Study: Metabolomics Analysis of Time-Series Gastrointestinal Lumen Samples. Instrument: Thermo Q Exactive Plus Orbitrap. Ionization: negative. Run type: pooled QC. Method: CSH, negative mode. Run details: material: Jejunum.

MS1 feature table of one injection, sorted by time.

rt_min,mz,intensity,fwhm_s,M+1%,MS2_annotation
4.65,141.0154,7.2e6,5,-,
4.65,154.9459,1.9e6,7,-,
4.67,212.0203,1.2e6,6,-,
4.68,212.0645,1.6e6,6,-,
4.69,141.0154,7.4e6,5,-,
4.69,158.9740,1.2e6,20,-,
4.70,212.0165,1.3e6,5,11,
4.77,141.0154,7.4e6,2,-,
4.77,353.3414,5.9e6,3,25,
4.79,154.9458,1.9e6,7,-,
4.80,212.1328,1.2e6,6,11,
4.82,141.0154,7.4e6,5,-,
4.85,212.0644,1.5e6,38,-,
4.86,403.3567,3.1e6,3,30,
4.88,154.9458,1.7e6,5,-,
4.90,505.3736,1.1e7,6,36,
4.90,141.0153,9.7e6,5,-,
4.90,367.2428,4.4e6,3,21,
4.90,463.3267,2.9e6,6,30,
4.90,377.2716,2.1e6,7,23,
4.90,331.2663,1.3e6,3,17,
4.90,293.1749,1.2e6,6,19,
4.90,212.0850,2.4e6,14,-,
4.90,212.0843,1.7e6,27,-,
4.91,212.0173,1.4e6,19,-,
4.93,491.3579,2.5e6,7,31,
4.98,141.0153,7.8e6,3,-,
5.02,840.5743,2.5e6,4,52,
5.04,154.9458,2.1e6,7,-,
5.06,831.5353,1.8e6,4,49,
5.07,212.1311,1.6e6,8,-,
5.08,506.3758,2.5e6,8,-,
5.09,749.5319,9.3e7,4,43,
5.10,212.0196,1.4e6,4,-,
5.11,491.3578,2.2e6,8,-,
5.12,141.0153,8.5e6,9,-,
5.12,816.5743,4.0e6,5,50,PC 34:2; C42H80NO8P [M+CH3COO]-
5.13,775.5954,1.1e7,5,46,C40H81N2O6P [M+CH3COO]-
5.14,367.3567,2.3e7,4,27,
5.14,463.3447,1.3e6,3,34,
5.14,212.0848,1.6e6,37,-,
5.16,172.9565,3.1e6,53,-,
5.17,212.1294,1.5e6,12,-,
5.23,212.0177,1.3e6,3,10,
5.24,141.0153,7.9e6,10,-,
5.27,154.9458,1.8e6,6,-,
5.29,878.6017,2.1e6,4,49,
5.29,842.5900,1.3e6,4,53,
5.30,212.0184,1.3e6,2,10,
5.34,141.0154,7.8e6,4,-,
5.35,212.0149,1.2e6,6,-,
5.37,232.9236,1.2e6,52,-,
5.41,141.0154,8.6e6,5,-,
5.42,505.3737,7.8e6,5,38,
5.42,491.3580,2.1e6,5,37,
5.52,509.3750,1.5e7,4,33,
5.52,381.3725,2.5e6,4,36,
5.52,947.8054,1.3e6,3,81,
5.53,473.3983,9.1e7,4,34,
5.53,519.4038,6.6e6,4,36,C32H55O5-
5.53,212.1308,1.4e6,22,-,
5.53,533.4201,1.3e6,4,38,C33H57O5-
5.54,212.1279,1.3e6,3,-,
5.55,141.0153,8.9e6,5,-,
5.55,158.9740,1.5e6,58,-,
5.58,818.5901,6.2e6,5,50,
5.59,154.9458,2.1e6,9,-,
5.62,212.0169,1.5e6,15,-,
5.65,141.0154,8.6e6,6,-,
5.67,212.1285,1.4e6,11,-,
5.68,572.4800,4.3e6,4,36,
5.68,596.5247,1.5e6,4,45,Cer 34:1;O2; C34H67NO3 [M+CH3COO]-
5.70,154.9459,1.7e6,3,-,
5.75,212.0645,1.9e6,1,-,
5.78,212.1324,1.4e6,3,-,
5.80,141.0154,8.4e6,6,-,
5.81,599.3167,1.2e6,5,-,
5.82,563.3397,2.0e6,4,-,
5.84,907.6363,1.2e6,4,34,
5.84,212.1301,1.3e6,2,12,
5.86,141.0154,8.9e6,5,-,
5.86,906.6330,2.5e6,4,-,
5.86,212.0830,1.9e6,3,-,
5.86,212.0851,1.5e6,20,-,
5.86,154.9458,1.5e6,14,-,
5.89,141.0154,8.9e6,3,-,
5.90,395.3880,3.3e6,5,31,
5.98,158.9740,1.5e6,28,-,
5.99,212.1280,1.2e6,4,-,
6.01,212.0175,1.4e6,13,7,
6.03,610.5399,3.9e7,3,42,Cer 35:1;O2; C35H69NO3 [M+CH3COO]-
6.03,586.4957,2.2e7,5,40,
6.03,596.5245,1.0e7,3,42,C36H70NO5-
6.03,613.5146,4.2e6,5,40,
6.03,550.5185,4.1e6,3,39,
6.03,675.5189,2.3e6,6,44,
6.03,212.0857,1.3e6,8,-,
6.03,506.3759,1.2e6,6,-,
6.03,141.0154,1.0e7,8,-,
6.03,463.3268,1.6e6,7,31,
6.10,212.0841,1.5e6,6,-,
6.12,212.0645,1.7e6,32,-,
6.12,212.1288,1.2e6,2,-,
6.16,154.9459,1.4e6,9,-,
6.19,212.0691,2.6e6,4,-,
6.23,212.0147,1.3e6,3,-,
6.24,141.0154,9.2e6,10,-,
6.25,212.1316,1.4e6,7,-,
6.29,141.0154,9.3e6,3,-,
6.30,718.5380,1.1e7,4,44,C39H78NO8P [M-H]-
6.30,367.2429,2.6e6,9,25,
6.30,154.9459,1.7e6,20,-,
6.31,141.0154,9.7e6,2,-,
6.31,212.0831,1.9e6,8,-,
6.31,212.0845,1.6e6,28,-,
6.34,158.9740,1.6e6,16,-,
6.35,141.0154,9.1e6,3,-,
6.36,546.5438,3.3e6,4,36,
6.36,212.1293,1.4e6,4,11,
6.39,141.0154,9.2e6,7,-,
6.42,212.1315,1.3e6,4,-,
6.44,651.5192,1.7e6,8,-,
6.46,158.9740,1.5e6,7,-,
6.49,212.1278,1.2e6,8,12,
6.49,212.0151,1.2e6,7,-,
6.51,677.5347,2.0e7,4,45,
6.51,141.0154,1.0e7,5,-,
6.51,653.4904,7.4e6,5,45,
6.51,663.5192,3.6e6,4,39,
6.51,212.0181,1.5e6,27,-,
6.53,141.0154,9.7e6,2,-,
6.57,158.9740,1.3e6,6,-,
6.61,154.9459,1.4e6,6,-,
6.64,141.0154,1.0e7,3,-,
6.69,212.0645,1.5e6,23,-,
6.70,141.0154,1.0e7,4,-,
6.72,154.9459,1.4e6,5,-,
6.81,212.0853,1.3e6,43,-,
6.82,212.0171,1.4e6,7,-,
6.83,141.0154,1.2e7,6,-,
6.83,158.9740,1.6e6,31,3,
6.84,529.4611,6.7e7,4,40,
6.84,565.4379,4.5e6,5,-,
6.84,567.4343,1.5e6,5,-,
6.84,212.1293,1.4e6,5,-,
6.86,566.4413,1.8e6,5,-,
6.89,212.1327,1.2e6,2,-,
6.89,141.0154,1.1e7,3,-,
6.94,212.0152,1.3e6,2,-,
6.95,658.5663,1.4e6,4,36,
6.97,212.1288,1.4e6,5,-,
6.97,212.0199,1.3e6,2,-,
6.98,653.5349,1.0e7,5,43,
6.98,629.4904,3.6e6,4,42,
6.98,639.5192,1.4e6,5,42,
7.02,212.0850,1.5e6,27,-,
7.03,141.0154,1.3e7,8,-,
7.04,281.2477,3.6e6,6,17,
7.04,491.3580,1.7e6,7,38,
7.04,679.5502,1.0e8,4,44,
7.04,665.5350,1.7e7,4,44,
7.04,655.5062,1.4e7,6,43,
7.04,505.3738,6.2e6,7,39,
7.04,377.2717,3.2e6,8,25,
7.04,463.3269,3.1e6,7,34,
7.04,723.5581,1.3e6,4,43,
7.04,126.9997,1.3e6,11,-,
7.04,169.8874,1.2e6,4,-,
7.04,662.5353,1.2e6,4,42,
7.04,212.1273,1.2e6,8,-,
7.08,141.0154,1.4e7,4,-,
7.09,154.9459,1.5e6,8,-,
7.12,141.0154,1.3e7,7,-,
7.12,212.0691,2.8e6,5,-,
7.15,527.4456,3.2e6,4,41,C35H59O3-
7.15,126.9997,1.3e6,8,-,
7.15,212.0645,1.9e6,21,-,
7.15,154.9459,1.4e6,2,-,
7.17,154.9459,1.3e6,9,-,
7.19,158.9740,1.7e6,5,-,
7.24,141.0154,1.2e7,1,-,
7.27,141.0154,1.2e7,2,-,
7.29,158.9740,1.7e6,20,-,
7.30,212.1328,1.2e6,5,-,
7.34,141.0154,1.3e7,5,-,
7.36,212.0856,1.4e6,16,-,
7.37,154.9459,1.3e6,5,-,
7.38,141.0154,1.3e7,3,-,
7.40,212.1306,1.4e6,6,13,
7.42,126.9997,1.4e6,8,-,
7.47,141.0154,1.4e7,5,-,
7.47,154.9459,1.2e6,4,-,
7.47,126.9998,1.3e6,2,-,
7.51,141.0154,1.4e7,2,-,
7.52,126.9997,1.4e6,4,-,
7.57,212.1309,1.4e6,30,-,
7.58,126.9997,1.4e6,3,-,
7.60,158.9741,1.7e6,3,-,
7.61,154.9459,1.3e6,7,-,
7.63,141.0154,1.5e7,7,-,
